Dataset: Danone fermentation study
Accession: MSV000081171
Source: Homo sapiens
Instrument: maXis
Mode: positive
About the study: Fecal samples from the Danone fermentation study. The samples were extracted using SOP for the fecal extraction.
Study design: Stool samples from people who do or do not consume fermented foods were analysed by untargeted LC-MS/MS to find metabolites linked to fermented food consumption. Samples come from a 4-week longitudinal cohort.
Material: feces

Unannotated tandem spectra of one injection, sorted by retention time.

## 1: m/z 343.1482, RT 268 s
105.033 (21), 106.032 (2), 149.042 (2), 163.076 (100), 164.076 (12), 167.036 (2), 191.998 (3), 192.888 (1), 197.006 (2), 211.028 (2), 222.919 (1), 240.234 (8), 252.072 (2), 255.039 (3), 291.988 (2), 298.834 (2), 314.051 (3), 315.031 (2), 319.927 (1), 323.047 (2), 325.251 (1), 341.220 (2)

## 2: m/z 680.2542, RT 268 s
128.130 (1), 166.017 (1), 198.902 (1), 241.082 (1), 243.096 (4), 256.161 (1), 284.127 (1), 315.873 (3), 337.103 (60), 338.109 (12), 339.103 (3), 353.062 (2), 363.137 (2), 365.136 (100), 366.140 (21), 367.136 (2), 369.757 (1), 382.855 (1), 397.029 (1), 414.979 (1), 452.375 (1), 467.421 (1), 490.938 (1), 494.106 (2), 540.085 (2), 552.728 (2), 558.000 (1), 574.913 (1), 598.549 (2), 627.983 (1), 628.407 (2), 631.073 (1), 644.951 (1), 654.582 (2), 657.948 (1), 658.177 (1)

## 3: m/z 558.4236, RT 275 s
93.068 (29), 109.104 (28), 117.089 (53), 118.094 (100), 167.998 (28), 217.144 (21), 234.175 (32), 242.277 (24), 244.994 (20), 247.906 (24), 291.216 (55), 294.026 (37), 335.001 (43), 337.105 (69), 345.178 (22), 370.944 (43), 378.288 (25), 382.778 (22), 395.010 (29), 401.096 (28), 429.276 (22), 447.509 (34), 465.338 (24), 469.052 (29), 473.923 (22), 478.819 (26), 480.534 (23), 484.971 (22), 496.752 (36), 506.971 (21), 520.964 (26), 532.081 (34), 540.181 (27), 541.405 (74), 542.382 (23), 542.423 (41)

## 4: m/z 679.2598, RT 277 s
164.926 (2), 170.976 (3), 202.135 (4), 210.897 (2), 214.946 (3), 235.045 (3), 243.105 (2), 244.088 (3), 246.990 (2), 262.835 (2), 285.065 (2), 305.069 (2), 305.956 (2), 316.049 (3), 337.000 (2), 337.106 (49), 338.105 (14), 343.151 (3), 364.030 (2), 365.040 (3), 365.137 (100), 366.137 (13), 367.142 (8), 378.219 (2), 389.073 (2), 426.475 (3), 504.543 (2), 506.886 (2), 571.050 (2), 576.961 (2), 590.092 (2), 598.904 (3), 605.025 (2), 615.052 (2), 650.950 (2), 662.461 (3)

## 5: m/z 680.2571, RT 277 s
119.087 (2), 125.059 (2), 157.111 (3), 183.117 (2), 228.985 (3), 337.106 (40), 338.083 (2), 338.112 (7), 357.242 (2), 361.268 (2), 364.999 (2), 365.029 (2), 365.086 (5), 365.135 (100), 366.072 (2), 366.138 (17), 367.134 (3), 368.126 (2), 373.010 (2), 381.246 (1), 393.264 (2), 429.483 (1), 467.212 (1), 482.875 (1), 483.978 (1), 506.829 (2), 509.039 (2), 511.140 (2), 553.767 (2), 580.085 (2), 580.967 (2), 596.406 (2), 605.137 (2), 637.129 (2), 661.347 (1), 677.012 (2)

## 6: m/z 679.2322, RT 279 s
81.025 (3), 82.089 (3), 169.019 (2), 201.160 (3), 209.115 (2), 236.079 (2), 237.020 (2), 269.059 (4), 275.145 (3), 298.195 (2), 310.884 (2), 324.827 (2), 337.104 (48), 338.109 (14), 338.936 (2), 364.338 (3), 365.135 (100), 365.752 (2), 366.139 (33), 367.139 (4), 368.166 (3), 375.035 (2), 431.925 (3), 437.002 (3), 466.011 (2), 467.049 (3), 485.126 (2), 509.325 (2), 516.803 (3), 528.972 (2), 543.961 (2), 565.189 (2), 573.843 (2), 613.505 (3), 622.053 (3), 636.003 (2)

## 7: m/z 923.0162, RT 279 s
165.942 (5), 175.981 (3), 212.919 (5), 232.919 (5), 236.957 (5), 245.939 (11), 246.918 (7), 247.932 (19), 250.910 (11), 299.924 (4), 317.938 (3), 319.932 (10), 321.932 (17), 341.938 (3), 342.921 (4), 346.924 (3), 357.945 (3), 411.938 (3), 431.946 (4), 433.943 (11), 451.052 (5), 453.951 (13), 456.949 (3), 505.092 (3), 543.971 (5), 544.966 (4), 565.963 (14), 657.978 (3), 658.956 (4), 677.982 (32), 678.970 (7), 679.960 (3), 769.980 (9), 789.992 (46), 790.990 (11), 923.014 (100)

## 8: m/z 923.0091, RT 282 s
227.923 (3), 229.921 (12), 245.940 (5), 247.933 (14), 248.922 (4), 250.910 (7), 257.935 (4), 299.927 (3), 319.940 (6), 321.928 (11), 329.984 (3), 337.103 (5), 340.937 (3), 341.935 (7), 342.924 (6), 391.934 (3), 411.943 (4), 433.941 (8), 444.736 (4), 453.951 (10), 454.933 (7), 523.942 (3), 543.956 (4), 545.963 (6), 565.963 (21), 566.951 (3), 584.962 (3), 666.745 (4), 676.305 (4), 677.980 (49), 678.984 (6), 769.998 (5), 789.989 (38), 790.978 (5), 808.004 (4), 923.010 (100)

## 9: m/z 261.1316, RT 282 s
105.027 (56), 141.127 (63), 154.937 (54), 163.070 (46), 167.031 (69), 170.063 (56), 195.928 (60), 197.014 (38), 203.065 (44), 213.968 (65), 237.945 (38), 243.026 (52), 243.266 (40), 245.054 (33), 245.073 (71), 249.045 (100), 251.819 (44), 258.942 (71), 259.229 (50)

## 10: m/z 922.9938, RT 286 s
127.071 (6), 229.882 (6), 229.921 (29), 234.954 (6), 235.978 (7), 245.939 (9), 246.922 (7), 247.936 (27), 250.905 (10), 256.963 (12), 259.933 (8), 306.097 (6), 319.939 (17), 321.929 (28), 327.984 (6), 341.932 (11), 359.949 (6), 391.932 (6), 411.946 (12), 431.941 (8), 433.929 (18), 453.943 (23), 543.956 (14), 563.984 (8), 565.962 (42), 566.955 (11), 600.682 (6), 635.272 (6), 655.971 (7), 657.973 (6), 675.968 (8), 677.979 (53), 678.985 (9), 789.989 (100), 790.994 (28), 920.817 (6)

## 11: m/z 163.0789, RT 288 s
84.958 (16), 101.041 (32), 105.030 (100), 129.017 (13)

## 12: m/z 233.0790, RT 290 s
105.029 (15), 126.985 (6), 142.047 (4), 163.024 (4), 163.060 (9), 167.003 (6), 179.003 (6), 180.004 (4), 186.028 (5), 198.011 (4), 209.061 (9), 210.057 (6), 215.025 (25), 217.085 (4), 233.081 (100)

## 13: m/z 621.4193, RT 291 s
115.959 (3), 117.996 (3), 125.987 (3), 129.962 (2), 141.088 (4), 192.955 (3), 207.209 (3), 227.008 (3), 232.993 (3), 234.082 (3), 234.180 (3), 263.084 (3), 285.058 (3), 292.913 (2), 293.113 (3), 303.068 (3), 306.856 (3), 310.213 (2), 337.112 (5), 347.009 (3), 348.970 (3), 362.809 (3), 476.896 (3), 478.005 (4), 490.927 (3), 521.115 (3), 523.071 (3), 534.428 (3), 540.002 (3), 557.029 (3), 565.979 (3), 577.063 (3), 586.722 (4), 599.985 (3), 600.081 (3), 621.423 (100)

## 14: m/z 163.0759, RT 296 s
105.035 (63), 138.991 (8), 160.063 (10), 163.074 (100)

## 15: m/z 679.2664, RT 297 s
155.009 (2), 179.073 (2), 192.886 (2), 200.990 (1), 207.083 (2), 279.967 (2), 294.860 (4), 306.950 (1), 310.856 (2), 337.107 (41), 337.945 (2), 338.061 (2), 338.115 (4), 339.022 (2), 365.063 (1), 365.135 (100), 366.033 (2), 366.141 (16), 367.136 (6), 369.043 (2), 374.920 (3), 408.001 (1), 463.218 (1), 474.026 (2), 478.793 (2), 498.099 (2), 512.534 (2), 538.940 (1), 542.331 (2), 545.942 (2), 566.074 (2), 589.991 (2), 599.051 (2), 601.958 (1), 610.980 (2), 659.064 (2)

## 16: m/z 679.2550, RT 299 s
190.970 (3), 230.902 (3), 285.066 (2), 337.106 (54), 338.065 (2), 338.114 (16), 339.050 (3), 339.117 (2), 340.251 (2), 347.043 (2), 357.662 (3), 365.008 (3), 365.138 (100), 365.809 (2), 366.090 (2), 366.138 (32), 367.140 (5), 367.206 (2), 368.100 (3), 382.737 (3), 385.186 (3), 391.051 (2), 399.078 (2), 417.892 (2), 485.170 (3), 521.639 (2), 528.772 (2), 541.876 (3), 603.622 (2), 627.042 (2), 627.559 (2), 636.952 (3), 642.619 (2), 662.113 (2), 677.053 (2), 677.569 (3)

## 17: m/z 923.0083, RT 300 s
227.931 (4), 229.922 (7), 232.926 (6), 236.955 (5), 245.937 (7), 246.920 (4), 247.934 (26), 250.912 (5), 317.938 (5), 318.895 (4), 319.933 (8), 320.924 (4), 321.931 (13), 337.098 (4), 339.950 (4), 374.096 (5), 413.934 (4), 433.947 (10), 453.948 (11), 454.923 (4), 474.943 (6), 479.052 (4), 543.957 (4), 545.956 (9), 565.894 (8), 565.962 (22), 656.919 (4), 657.977 (8), 665.132 (4), 675.969 (7), 677.978 (45), 678.972 (7), 789.991 (57), 790.995 (9), 808.002 (5), 923.010 (100)

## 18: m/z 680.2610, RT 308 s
101.054 (2), 149.068 (3), 194.943 (2), 204.087 (2), 242.998 (2), 256.815 (2), 279.021 (2), 285.037 (2), 308.876 (2), 309.015 (2), 315.939 (2), 337.103 (59), 338.112 (11), 339.114 (6), 364.134 (1), 365.085 (2), 365.137 (100), 366.044 (2), 366.142 (27), 367.144 (3), 368.314 (1), 389.232 (2), 399.085 (2), 421.223 (2), 438.212 (2), 438.479 (2), 492.714 (2), 497.077 (2), 528.991 (2), 531.090 (2), 562.748 (2), 583.838 (2), 599.915 (2), 620.011 (2), 623.989 (2), 660.008 (2)

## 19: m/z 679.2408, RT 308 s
98.973 (3), 177.000 (2), 199.859 (3), 226.846 (3), 244.168 (2), 250.022 (2), 263.232 (3), 292.907 (2), 318.314 (2), 318.877 (2), 326.076 (2), 337.104 (75), 338.111 (20), 342.184 (2), 343.150 (2), 355.117 (3), 365.135 (100), 365.848 (2), 366.144 (36), 367.142 (3), 371.063 (2), 397.112 (3), 411.008 (3), 414.726 (2), 437.196 (4), 438.195 (3), 479.056 (2), 526.965 (2), 549.961 (2), 560.958 (2), 573.760 (2), 582.003 (3), 629.896 (2), 644.937 (2), 675.874 (2), 675.953 (2)

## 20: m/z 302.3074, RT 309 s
88.076 (4), 105.036 (6), 106.089 (12), 175.151 (4), 190.972 (4), 191.005 (6), 195.883 (3), 201.144 (4), 244.992 (4), 256.930 (5), 271.092 (3), 302.307 (100)

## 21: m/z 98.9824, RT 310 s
96.009 (12), 98.984 (100)

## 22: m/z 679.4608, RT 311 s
164.926 (2), 179.062 (2), 183.913 (2), 237.017 (2), 244.098 (2), 259.895 (2), 262.902 (3), 268.817 (3), 274.901 (2), 337.103 (59), 338.113 (9), 339.103 (2), 363.204 (2), 365.003 (2), 365.137 (100), 366.137 (24), 367.149 (5), 371.910 (2), 378.105 (2), 382.876 (2), 408.780 (2), 428.875 (2), 438.473 (2), 453.295 (2), 493.440 (2), 505.954 (2), 520.584 (3), 541.948 (2), 583.330 (2), 585.001 (2), 599.001 (3), 608.038 (2), 630.517 (3), 635.735 (2), 644.474 (2), 679.467 (55)

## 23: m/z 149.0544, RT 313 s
105.034 (100), 140.930 (8)

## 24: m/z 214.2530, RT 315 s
76.971 (6), 85.099 (17), 99.119 (6), 121.027 (10), 133.902 (6), 136.934 (9), 141.019 (9), 172.948 (5), 173.982 (5), 197.130 (5), 197.828 (5), 198.014 (6), 207.033 (7), 214.256 (100)

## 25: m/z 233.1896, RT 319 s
118.922 (20), 153.171 (29), 154.938 (25), 160.989 (35), 190.968 (27), 196.999 (25), 203.886 (23), 203.940 (28), 209.065 (23), 215.024 (33), 216.977 (27), 218.073 (32), 220.066 (28), 233.190 (100)

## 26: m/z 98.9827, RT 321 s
80.972 (8), 86.994 (6), 98.985 (100)

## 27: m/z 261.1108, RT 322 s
77.040 (6), 223.036 (8), 249.048 (18), 261.108 (100)

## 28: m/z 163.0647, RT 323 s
105.032 (100), 112.892 (42)

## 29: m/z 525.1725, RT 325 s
125.106 (4), 135.116 (5), 142.950 (4), 154.941 (5), 163.077 (6), 179.011 (8), 197.010 (6), 198.967 (4), 209.016 (4), 213.935 (5), 216.982 (5), 221.961 (6), 280.000 (4), 287.022 (4), 308.863 (7), 314.887 (7), 323.043 (7), 374.922 (6), 411.057 (4), 428.984 (6), 429.796 (9), 439.942 (7), 442.982 (6), 463.114 (5), 463.506 (6), 465.490 (12), 472.785 (4), 489.960 (8), 490.521 (6), 499.106 (5), 500.908 (6), 507.508 (9), 514.545 (6), 521.776 (7), 523.425 (5), 525.168 (100)

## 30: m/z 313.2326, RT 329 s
96.091 (2), 105.034 (11), 132.932 (1), 149.021 (2), 149.060 (100), 150.065 (2), 210.854 (1), 217.123 (1), 253.090 (1), 270.961 (1), 273.007 (1), 273.914 (1), 291.036 (1), 308.868 (1), 313.234 (10)

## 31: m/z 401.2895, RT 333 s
115.072 (4), 142.947 (4), 149.014 (5), 149.061 (15), 163.080 (10), 173.061 (4), 209.065 (4), 258.968 (5), 259.069 (4), 283.031 (4), 283.938 (4), 296.283 (4), 309.173 (3), 318.855 (5), 353.111 (3), 360.111 (3), 361.007 (4), 372.000 (6), 376.838 (4), 380.212 (5), 380.861 (4), 395.813 (5), 399.073 (7), 399.312 (4), 401.289 (100)

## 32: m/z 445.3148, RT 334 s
79.055 (10), 113.048 (7), 151.066 (6), 163.081 (5), 183.005 (5), 207.133 (6), 215.016 (5), 216.027 (6), 222.998 (5), 229.047 (7), 233.083 (5), 242.952 (5), 266.885 (7), 267.058 (7), 282.876 (5), 287.114 (9), 321.005 (6), 338.104 (7), 347.015 (7), 369.173 (6), 379.988 (8), 381.191 (7), 407.033 (5), 408.065 (6), 421.988 (12), 437.179 (7), 443.357 (8), 445.315 (100)

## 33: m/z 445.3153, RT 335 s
86.061 (6), 101.062 (7), 105.032 (16), 147.112 (9), 163.078 (7), 174.985 (9), 199.037 (10), 199.141 (8), 233.082 (16), 251.014 (11), 254.011 (9), 260.124 (7), 269.210 (5), 276.973 (7), 310.808 (6), 325.104 (6), 337.707 (8), 345.935 (8), 358.865 (6), 361.305 (10), 363.879 (8), 365.152 (6), 365.848 (6), 395.325 (5), 402.028 (9), 403.869 (7), 407.060 (6), 410.950 (8), 415.968 (5), 425.139 (8), 442.976 (7), 445.312 (100)

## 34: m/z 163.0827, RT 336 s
105.034 (100), 106.036 (12), 117.976 (11), 131.050 (16), 138.949 (9)

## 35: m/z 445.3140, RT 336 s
101.068 (8), 124.935 (8), 132.101 (7), 201.956 (9), 249.179 (8), 252.986 (8), 281.963 (9), 309.946 (12), 317.098 (10), 318.869 (12), 318.958 (7), 344.117 (6), 349.195 (6), 365.036 (6), 367.972 (11), 383.012 (8), 383.319 (6), 398.345 (7), 401.112 (5), 401.469 (10), 407.062 (10), 417.124 (7), 422.886 (6), 429.195 (5), 437.184 (5), 441.720 (6), 443.350 (5), 445.314 (100)

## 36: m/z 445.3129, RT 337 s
119.084 (9), 149.044 (8), 163.075 (6), 174.993 (9), 197.006 (9), 215.018 (7), 251.049 (6), 259.067 (9), 272.852 (6), 285.067 (15), 288.924 (8), 315.092 (5), 337.106 (7), 347.024 (16), 353.192 (7), 365.013 (10), 371.211 (5), 374.067 (9), 395.000 (7), 399.239 (7), 401.974 (6), 403.941 (8), 407.053 (8), 409.023 (7), 416.126 (5), 425.353 (8), 427.007 (5), 434.439 (5), 445.311 (100)

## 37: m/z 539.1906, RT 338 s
122.021 (8), 142.937 (7), 164.928 (6), 223.098 (10), 225.102 (6), 231.912 (8), 233.078 (7), 243.024 (7), 277.225 (7), 305.103 (8), 309.240 (8), 334.083 (11), 337.112 (8), 341.943 (6), 348.114 (6), 384.737 (12), 392.820 (6), 403.023 (6), 433.106 (7), 438.953 (7), 451.517 (10), 451.924 (9), 453.945 (9), 460.468 (8), 463.979 (10), 476.105 (15), 477.973 (7), 486.397 (11), 493.018 (12), 496.842 (7), 498.492 (25), 503.215 (7), 507.496 (29), 537.071 (11), 537.610 (9), 539.197 (100)

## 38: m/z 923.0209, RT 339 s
238.946 (8), 245.941 (4), 246.921 (5), 247.930 (26), 248.915 (5), 250.907 (5), 317.935 (6), 319.938 (6), 320.915 (14), 321.928 (12), 337.080 (6), 337.112 (8), 339.944 (7), 341.933 (7), 342.918 (6), 433.943 (11), 453.908 (5), 453.944 (9), 454.286 (5), 454.935 (6), 454.963 (5), 543.948 (7), 545.957 (6), 563.957 (7), 565.963 (26), 566.953 (5), 655.959 (5), 657.970 (10), 677.981 (27), 678.978 (13), 769.979 (5), 789.990 (69), 790.997 (12), 791.986 (4), 921.035 (7), 923.009 (100)

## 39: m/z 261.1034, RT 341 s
105.062 (100), 107.930 (47), 205.082 (51), 214.960 (56), 235.081 (77)

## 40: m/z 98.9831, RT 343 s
80.976 (4), 86.985 (2), 87.003 (11), 90.945 (4), 96.010 (16), 98.984 (100)
